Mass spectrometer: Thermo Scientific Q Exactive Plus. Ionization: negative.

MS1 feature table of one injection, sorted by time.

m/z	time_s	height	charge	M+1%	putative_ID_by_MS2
287.0887	56	1.8e6	1	12	C11H15N2O7-
164.0718	63	1.6e6	1	10
88.9881	73	1.2e6	-	-
175.0612	75	3.0e7	1	7
133.0143	76	2.4e6	-	-
575.2192	76	1.6e6	1	24
103.0037	76	1.3e6	-	-
147.0299	77	1.0e8	1	5
445.1563	77	5.8e7	1	17
151.0261	77	4.5e7	1	5
89.0244	77	2.4e7	1	3	C3H5O3-
129.0194	77	1.6e7	1	5
290.0882	77	1.4e7	1	11
135.0313	77	1.3e7	1	5
547.1882	77	9.0e6	-	-
489.1826	77	9.0e6	1	21	C18H33O15-
607.2093	77	6.0e6	1	28	C22H39O19-
111.0200	77	5.6e6	1	3
191.0199	77	5.3e6	-	-	Citric acid, C6H8O7 [M-H]-
148.0438	77	5.3e6	-	-
690.2463	77	4.6e6	1	29	C26H44NO20-
551.1845	77	4.4e6	-	-
243.0623	77	4.3e6	1	10
203.0199	77	4.2e6	1	7
160.0438	77	4.1e6	-	-
353.0727	77	3.9e6	-	-	C12H17O12-
160.0615	77	3.5e6	1	5
174.0408	77	3.2e6	1	5
203.0675	77	2.5e6	1	8
289.0679	77	2.3e6	1	17
101.0243	77	1.9e6	-	-
103.0400	77	1.7e6	-	-
122.0247	77	1.6e6	-	-
560.2017	77	1.5e6	-	-
333.0941	77	1.5e6	-	-
561.2040	77	1.5e6	-	-
515.1255	77	1.4e6	1	14
533.2089	77	1.3e6	-	-
167.0211	77	1.3e6	-	-
260.0777	77	1.3e6	1	10
217.0354	77	1.3e6	-	-	C8H9O7-
215.1039	77	1.2e6	-	-
391.0996	77	1.2e6	-	-
133.0507	77	6.7e6	1	5
399.1508	77	2.6e6	1	16	C15H27O12-
161.0455	77	1.3e6	1	11
188.0565	80	2.1e7	1	7
205.0355	81	1.4e6	1	8
180.0666	81	4.6e7	1	9
159.0663	81	1.7e7	1	8
245.1143	81	6.4e6	1	11	C10H17N2O5-
303.0834	82	6.6e6	1	13	spaglumic acid, C11H16N2O8 [M-H]-
580.2247	82	3.4e6	1	25	C24H38NO15-
462.1466	82	1.8e6	1	17
189.0406	83	2.1e6	1	7	C7H9O6-
205.0718	83	1.4e6	1	8	C8H13O6-
164.0718	84	1.3e6	1	10	Phenylalanine, C9H11NO2 [M-H]-
517.1776	84	1.3e6	1	25
130.0510	84	1.4e6	1	6
115.0037	86	6.1e6	1	4
260.0235	87	2.8e6	1	7
175.0249	88	5.6e6	1	6
117.0193	88	4.9e7	1	5
292.1039	88	2.1e6	1	11
89.0244	88	1.7e6	-	-
282.0844	88	1.5e6	1	11
142.0509	89	4.5e6	1	6
273.0729	90	2.0e6	1	11
227.0675	90	1.5e6	1	9
173.0931	90	2.8e6	1	7
222.0409	90	2.5e6	1	10
267.0736	90	1.2e6	1	10
161.0456	93	1.3e6	-	-
89.0244	93	1.3e6	-	-
245.1143	95	5.6e6	1	11
292.1403	95	1.2e6	1	13
827.3279	95	2.3e6	1	37
130.0873	97	9.8e6	1	7
133.0507	97	1.2e6	1	6
161.0456	98	5.6e6	1	6
259.1301	98	2.4e6	1	12
125.0356	99	3.6e6	1	5
251.0787	104	1.3e6	1	11
495.1703	114	1.5e6	1	19
103.0401	115	2.5e6	1	4
147.0664	123	1.2e6	-	-
147.0663	126	2.5e6	1	7	C6H11O4-
665.2509	129	6.1e6	1	28
164.0718	144	3.4e6	-	-
165.0418	145	1.3e6	1	6
89.0244	150	1.1e6	-	-
164.0717	156	1.5e7	-	-	C9H10NO2-
287.0885	157	4.4e6	1	11	C11H15N2O7-
241.0831	157	2.3e6	1	10
304.0786	159	3.4e6	1	11
164.0717	161	2.3e7	1	10
225.0881	192	2.4e6	1	11
187.1088	193	3.1e6	1	8
259.1299	202	2.0e6	1	12
218.1034	205	6.0e6	1	10
187.1088	221	1.8e6	1	9
331.0971	229	1.5e6	1	13
117.0557	230	1.2e6	-	-
277.1192	236	1.6e6	1	15
117.0556	239	4.0e6	-	-
357.0761	243	2.0e6	1	15	C14H17N2O7S-
117.0556	249	1.5e7	1	0
149.0277	251	1.2e6	-	-
149.0277	253	1.6e6	1	6
161.0819	264	1.5e6	1	7	C7H13O4-
143.0713	265	2.9e6	1	7
123.0451	267	5.9e6	1	8
158.0822	270	1.2e6	-	-
203.0826	272	2.2e7	1	12
407.1723	272	2.0e6	1	23	C22H23N4O4-
329.0812	273	1.9e6	1	14	C13H17N2O6S-
251.1136	273	2.7e6	1	12
181.0506	274	2.8e7	1	10
227.1402	275	3.5e6	1	12
158.0823	282	1.7e6	1	7
190.0545	286	1.6e6	1	7
261.0074	292	2.4e6	1	9
129.0557	299	2.2e6	1	6
137.0244	308	1.7e6	1	7
295.1398	308	3.3e6	1	13
245.0126	310	1.4e6	1	9
161.0820	316	2.2e6	1	7
275.0232	320	1.4e6	1	10	Dihydro-ferulic acid sulfate, C10H12O7S [M-H]-
181.0506	326	2.4e7	1	9
405.2241	328	3.0e6	1	19
245.0125	329	1.7e6	1	9
129.0557	329	2.5e6	1	6
165.0193	330	2.0e6	-	-
165.0193	333	2.8e6	-	-
535.2406	335	3.5e6	1	27
472.2448	336	1.3e7	1	28
339.1658	336	4.2e6	1	15
268.1349	336	3.9e6	1	14
121.0294	339	1.2e6	-	-
263.1037	339	1.3e6	1	14
165.0192	340	1.2e7	1	8
121.0294	340	2.0e6	1	7
229.0982	342	1.7e6	1	14
211.0612	344	2.1e6	1	11
179.0350	344	1.6e6	1	9
367.1035	347	1.3e6	1	18
552.2023	358	3.1e6	1	27	C25H34N3O9S-
383.1924	359	3.7e6	1	18
131.0713	368	2.2e7	-	-
131.0713	373	2.4e7	-	-
131.0713	374	3.0e7	1	7
172.0979	375	2.2e6	1	8
427.2184	379	3.0e6	1	19
172.0980	393	2.9e6	1	8
367.1033	397	5.8e6	1	19
471.2444	397	3.2e6	1	23
801.2109	398	1.7e6	1	40
209.0456	400	3.2e6	1	11
341.0878	401	2.4e6	-	-	C15H17O9-
165.0557	406	1.1e6	-	-
163.0401	409	4.3e6	1	10
165.0556	412	8.3e6	1	9	C9H9O3-
771.1997	412	3.3e6	1	39
515.2708	413	2.6e6	1	26
321.1455	414	1.8e6	1	16
165.0556	419	3.9e7	1	10
195.0662	420	6.8e6	1	11
165.0556	421	5.1e7	-	-
147.0452	421	1.8e6	1	8
225.0768	422	1.1e7	1	12
165.0555	424	5.2e7	-	-
815.2269	425	4.2e6	1	43
165.0555	425	8.0e7	1	10	C9H9O3-
211.0611	425	8.1e6	1	11
331.1186	425	6.0e6	1	19
121.0658	425	5.8e6	1	7
119.0501	425	2.7e6	1	7
311.0771	425	2.4e6	1	14
341.0875	426	5.1e7	1	17
559.2968	427	3.0e6	1	27
206.0823	428	2.2e6	1	11
215.0022	434	2.0e6	1	8	C8H7O5S-
193.0507	438	1.2e6	1	9
603.3235	441	2.1e6	1	28
785.2162	442	4.3e6	1	41
339.0723	444	2.7e6	1	16
186.1137	444	1.2e6	1	9
679.3758	445	1.3e6	1	30
755.2049	447	1.6e6	1	40
204.0667	450	2.0e7	1	12
647.3496	453	1.7e6	1	30
723.4023	457	1.6e6	1	33
186.1138	459	1.3e6	1	9
773.2157	462	2.6e6	1	40
691.3756	465	1.5e6	1	33
767.4504	468	1.7e6	1	39
217.0177	468	2.1e6	1	8	C8H9O5S-
422.1758	471	1.7e6	1	22
735.4022	475	1.2e6	1	37
811.4783	477	2.0e6	1	39
144.0456	477	1.6e6	1	9
422.1758	478	1.8e6	1	21
283.0678	483	1.9e6	1	7
855.5304	487	1.9e6	1	41
187.0977	494	4.2e6	1	9
899.5594	495	1.8e6	1	43
220.0981	495	1.4e6	1	13
943.5703	503	1.9e6	1	45
445.1905	505	1.2e6	1	24	C21H33O8S-
243.1240	507	1.4e6	1	12
135.0453	507	5.5e6	1	8
287.0564	507	2.0e6	1	16
987.5982	511	1.6e6	1	49
1031.6266	518	1.3e6	1	51
568.3494	524	1.5e6	1	33
503.1927	524	1.2e6	1	28
317.1509	525	3.7e6	1	17
1075.6337	525	1.3e6	1	52
381.0288	533	1.9e6	1	17
283.1189	538	2.2e6	1	14
137.0608	541	2.3e6	1	8
317.1508	543	4.3e6	1	18
357.1018	546	2.0e6	1	17
112.9857	554	1.2e6	-	-
112.9856	556	1.2e6	-	-
373.1295	558	2.7e6	1	21
589.3032	570	5.2e7	1	38
1179.6369	570	1.9e6	1	81
652.2987	570	1.7e6	1	37
112.9856	580	1.2e6	-	-
112.9856	592	1.2e6	-	-
442.1906	594	1.1e6	1	24	C21H32NO7S-
469.2807	595	1.5e6	1	27
723.3361	601	1.2e6	1	35
469.2808	605	1.4e6	1	28
629.2616	608	1.1e6	1	39
501.2100	616	1.4e6	1	26
112.9856	618	1.3e6	-	-
485.2216	625	2.0e6	1	27
514.2846	628	3.8e6	1	29
426.1957	630	1.2e6	1	23
487.2372	630	2.0e6	1	28
745.3650	642	1.3e6	1	39	C36H57O16-
469.2806	647	2.2e6	1	28
285.0405	651	1.1e7	1	16
521.3232	654	1.4e6	1	31	C28H45N2O7-
112.9856	656	1.4e6	-	-
471.2420	658	5.2e6	1	27
345.2282	658	2.8e6	1	20	C18H33O6-
535.3387	658	4.9e6	1	31	C29H47N2O7-
409.2231	659	1.6e6	1	25	C22H33O7-
469.2265	661	4.6e6	1	26
301.0717	663	1.6e7	1	17
423.2750	664	2.0e6	1	26	C24H39O6-
469.2803	664	3.7e6	-	-
475.2674	666	1.9e6	1	26
453.2855	667	1.2e8	1	27
407.2799	667	9.9e7	1	25
815.5908	667	3.8e7	1	54
470.2755	667	7.8e6	1	29
492.2965	667	3.6e6	1	33
837.5979	667	2.3e6	1	58
443.2569	667	1.9e6	1	31
385.1326	667	1.6e6	1	21	C18H25O7S-
90.7326	667	1.1e6	-	-
331.2489	671	1.5e6	1	19
471.2418	671	1.9e7	1	27
487.2369	673	9.5e6	1	27
112.9855	673	1.5e6	-	-
513.3430	675	3.5e6	1	31	C28H49O8-
357.0615	676	8.7e6	1	19
487.2369	678	1.6e7	1	27
522.3069	678	3.7e6	1	30	C28H44NO8-
423.2751	678	1.6e6	1	26
329.2332	680	1.5e7	1	19
401.0874	681	3.0e7	1	22
536.3228	682	3.1e7	1	33
399.1481	684	8.4e6	1	21	C19H27O7S-
520.3279	684	1.4e6	1	30
484.2011	684	1.3e6	1	22
491.1195	685	2.8e7	1	26
569.3329	685	1.7e6	1	33
508.1096	685	1.6e6	1	25
469.2266	686	3.9e6	1	27
112.9856	686	1.8e6	-	-
508.3279	687	5.2e6	1	30	C28H46NO7-
467.2109	687	1.2e6	1	27
531.2998	690	1.2e6	1	30	C27H47O8S-
569.3327	691	3.7e7	1	33
535.1456	691	2.6e6	1	29
464.3015	693	2.7e6	1	29
469.2263	694	7.4e6	1	28
579.1717	695	1.9e6	1	29
452.3018	695	1.4e6	1	27
287.2228	696	1.8e6	1	18
623.1980	698	1.6e6	1	30
471.2423	698	1.5e6	1	26
561.3181	698	1.2e6	1	35	C30H45N2O8-
343.0460	698	1.2e6	1	20	C17H11O8-
453.2858	699	1.2e7	1	27
407.2802	699	1.0e7	1	27
667.3633	699	1.4e6	1	41
492.3332	699	1.4e6	1	31	C28H46NO6-
307.1189	700	1.8e6	1	16	C16H19O6-
624.3388	700	1.4e6	1	36	C32H50NO11-
667.2244	700	1.4e6	1	35
423.2754	701	4.5e6	1	26	C24H39O6-
513.3434	701	1.3e6	1	30
627.3748	703	4.1e6	1	38
393.2648	703	2.2e6	1	26
711.2505	703	1.3e6	1	37
453.2857	703	1.2e7	1	28
478.3173	703	2.0e6	1	29
405.2643	707	1.3e7	1	26
451.2700	709	2.4e7	1	28
556.3310	709	6.2e6	1	33
478.3172	709	3.5e6	1	30
519.3440	709	1.9e6	1	36
811.5597	709	1.3e6	1	53
570.3436	710	3.8e6	1	38	C33H48NO7-
556.3310	713	7.5e6	1	34
464.2189	713	6.6e6	1	28	C26H30N3O5-
418.2134	713	2.6e6	1	26
329.2334	715	1.7e6	1	19
471.2418	719	1.0e8	1	28
494.2289	719	2.2e6	1	26
493.2239	719	1.5e6	-	-
187.8610	720	1.3e6	-	-
453.2857	720	1.3e7	1	26
461.2910	721	1.6e6	1	33
511.3275	722	1.5e6	1	29
112.9855	722	1.9e6	-	-
146.9659	722	1.3e6	-	-
520.3279	723	8.9e6	1	31
553.3382	724	6.2e6	1	33
286.2388	724	1.2e6	1	18	C16H32NO3-
483.3326	725	1.1e7	1	30
451.2699	727	3.7e6	1	29
405.2644	727	2.5e6	1	26
427.1793	728	4.1e6	1	22	C21H31O7S-
497.3484	728	1.2e6	1	34
492.3329	729	2.1e6	1	31
538.3206	729	1.3e6	1	33	Met-CA, C29H49NO6S [M-H]-
515.3045	730	3.5e6	1	29	C27H47O7S-
465.3216	731	3.6e6	1	29
227.1289	731	2.5e6	1	12
328.1621	732	5.7e6	2	39
657.3310	732	2.8e6	1	34	C33H53O11S-
497.3483	732	1.8e6	1	32
815.5905	733	7.3e8	1	53
453.2853	733	3.2e8	1	26
90.6208	733	4.6e7	-	-
90.7323	733	2.4e7	-	-
470.2755	733	1.5e7	1	26
90.8438	733	7.0e6	-	-
90.9553	733	1.3e6	-	-
203.8932	733	1.3e6	-	-
407.2796	734	2.1e8	1	27
861.5683	734	4.5e6	1	53
443.2567	734	3.7e6	1	27
116.9284	734	2.4e6	-	-
453.2325	735	1.4e7	1	25
837.5973	735	5.5e6	1	60
285.0766	735	1.7e6	-	-	isosakuranetin, C16H14O5 [M-H]-
492.2963	736	5.0e6	1	28	C27H42NO7-
407.2686	736	3.2e6	-	-
873.6606	737	1.5e6	1	55
475.2672	737	1.9e6	1	28
371.0770	738	1.2e6	1	17
448.2237	738	1.2e6	1	29
437.2904	739	1.6e8	1	28
783.5998	739	2.5e7	1	54
799.5952	739	2.5e7	1	52
391.2847	739	1.9e7	1	28
859.6794	739	2.7e6	1	59
843.6835	739	2.5e6	1	62
116.9284	739	2.2e6	-	-
88.8438	739	1.3e6	-	-
231.9316	739	1.3e6	-	-
87.0665	739	1.3e6	-	-
476.3012	739	1.2e6	1	30
497.3480	740	1.1e7	1	31
459.2724	740	1.3e6	1	23	C25H40NaO6-
549.1036	741	1.2e7	1	31
593.3589	741	1.2e6	1	37	C35H49N2O6-
515.3043	742	6.9e6	1	31
593.1297	744	1.7e7	1	33	C30H25O13-
293.1759	744	1.9e6	1	18
591.3187	744	6.2e7	1	37
267.1239	744	2.5e6	1	15	C14H19O5-
654.3142	744	1.9e6	1	38
1183.6680	744	1.8e6	1	82
613.3003	744	1.6e6	1	40	C33H42N4NaO6-
676.3347	744	1.4e6	1	44
554.3485	745	1.2e6	1	33	C33H48NO6-
683.1613	746	3.4e6	1	36
520.3642	746	2.7e6	1	38
443.0885	746	1.2e6	1	15
515.3045	748	5.2e6	1	32
112.9855	748	2.2e6	-	-
